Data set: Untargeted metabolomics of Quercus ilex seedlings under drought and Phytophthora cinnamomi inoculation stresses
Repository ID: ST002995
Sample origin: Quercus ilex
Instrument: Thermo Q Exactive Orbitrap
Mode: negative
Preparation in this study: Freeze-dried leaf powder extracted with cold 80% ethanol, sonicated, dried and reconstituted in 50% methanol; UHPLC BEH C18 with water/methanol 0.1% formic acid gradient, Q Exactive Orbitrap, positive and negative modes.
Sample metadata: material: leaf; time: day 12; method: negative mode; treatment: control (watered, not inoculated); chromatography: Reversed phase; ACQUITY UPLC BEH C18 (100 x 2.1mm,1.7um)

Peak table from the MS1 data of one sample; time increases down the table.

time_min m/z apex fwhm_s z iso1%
6.62 499.2183 9.9e5 9 - -
6.62 407.1923 7.4e5 3 - -
6.62 483.1509 7.0e5 3 - -
6.62 503.1564 6.1e5 3 - -
6.62 615.2661 5.2e5 6 - -
6.63 575.2321 3.0e6 4 1 23
6.63 431.1556 2.9e6 3 1 21
6.63 545.1866 2.3e6 3 1 27
6.63 487.1458 2.3e6 3 - -
6.63 571.2179 1.3e6 4 - -
6.63 617.2232 1.1e6 4 1 35
6.63 495.2233 9.3e5 3 - -
6.63 555.2455 5.9e5 4 - -
6.63 627.2045 5.9e5 4 - -
6.63 539.3428 5.4e5 5 - -
6.63 605.2807 5.3e5 3 - -
6.63 643.2196 5.1e5 4 - -
6.64 455.2133 2.1e6 3 1 20
6.64 411.2154 1.6e6 4 - -
6.64 505.1744 1.3e6 3 1 36
6.64 473.2160 1.3e6 3 - -
6.64 605.2216 1.0e6 4 - -
6.64 355.0820 7.4e5 3 - -
6.64 475.0876 5.8e5 4 - -
6.64 603.1485 4.9e5 3 - -
6.66 91.0036 4.6e6 16 - -
6.66 597.1245 3.1e6 4 1 33
6.66 112.9817 2.6e6 11 - -
6.66 409.1995 2.5e6 3 1 20
6.66 112.9821 2.5e6 7 - -
6.66 529.1920 2.5e6 4 1 25
6.66 471.1999 2.4e6 3 1 23
6.66 327.2286 1.2e6 3 - -
6.66 341.0637 6.8e5 3 - -
6.67 445.2440 4.8e6 4 1 24
6.67 110.9757 3.0e6 7 - -
6.67 513.2310 2.6e6 5 1 25
6.67 527.2127 1.6e6 6 1 31
6.67 581.1863 1.4e6 4 - -
6.67 431.0982 7.7e5 3 - -
6.67 565.1711 6.2e5 3 - -
6.67 597.1785 6.1e5 4 - -
6.67 491.1923 5.9e5 5 - -
6.67 319.0770 5.8e5 3 - -
6.67 251.0899 5.7e5 3 - -
6.67 595.2016 5.2e5 5 - -
6.68 489.1036 4.7e6 4 1 23
6.68 567.1138 4.6e6 4 1 30
6.68 525.2546 3.9e6 5 1 24
6.68 543.2056 3.8e6 4 1 23
6.68 433.2076 3.7e6 4 1 20
6.68 593.2425 1.7e6 4 1 28
6.68 347.1707 1.4e6 7 1 23
6.68 559.2014 8.9e5 3 - -
6.68 579.2069 8.9e5 3 - -
6.68 495.2445 7.7e5 5 - -
6.68 611.1940 6.8e5 6 - -
6.68 543.1723 5.5e5 3 - -
6.68 99.9256 5.2e5 57 - -
6.70 619.2006 3.0e6 3 1 31
6.70 589.2496 2.8e6 4 1 29
6.70 403.0280 1.2e6 3 - -
6.70 551.2131 1.1e6 6 1 39
6.70 487.1608 1.1e6 4 1 25
6.70 573.1970 1.0e6 3 - -
6.70 601.2119 9.6e5 3 - -
6.70 289.0352 8.4e5 3 - -
6.70 681.1065 7.9e5 3 - -
6.70 639.1354 6.6e5 4 - -
6.70 405.2125 6.2e5 5 - -
6.70 457.1715 6.2e5 4 - -
6.70 657.2391 6.0e5 4 - -
6.70 501.2342 5.8e5 7 - -
6.70 641.1831 5.8e5 3 - -
6.70 511.1438 5.8e5 3 - -
6.70 445.1502 5.5e5 3 - -
6.70 479.2133 5.4e5 5 - -
6.70 603.1852 5.1e5 3 - -
6.70 338.1969 4.9e5 4 - -
6.71 155.1076 4.7e6 4 - -
6.71 421.2805 4.2e6 7 1 29
6.71 221.0793 1.9e6 4 - -
6.71 627.1351 1.5e6 4 - -
6.71 407.1923 9.3e5 4 - -
6.71 479.2496 8.5e5 6 1 26
6.71 385.1502 8.4e5 6 - -
6.71 443.1557 7.9e5 3 - -
6.71 509.2022 7.3e5 8 1 31
6.71 579.2655 6.2e5 6 - -
6.71 375.2747 6.2e5 6 - -
6.71 481.2288 5.6e5 4 - -
6.71 507.2775 5.3e5 3 - -
6.71 629.2228 5.2e5 3 - -
6.73 429.1762 5.1e6 7 1 21
6.73 497.1660 3.3e6 3 1 23
6.73 461.2028 2.7e6 5 1 22
6.73 157.0868 2.4e6 3 - -
6.73 421.2332 1.9e6 3 - -
6.73 265.1055 1.8e6 3 - -
6.73 569.2226 1.7e6 5 1 34
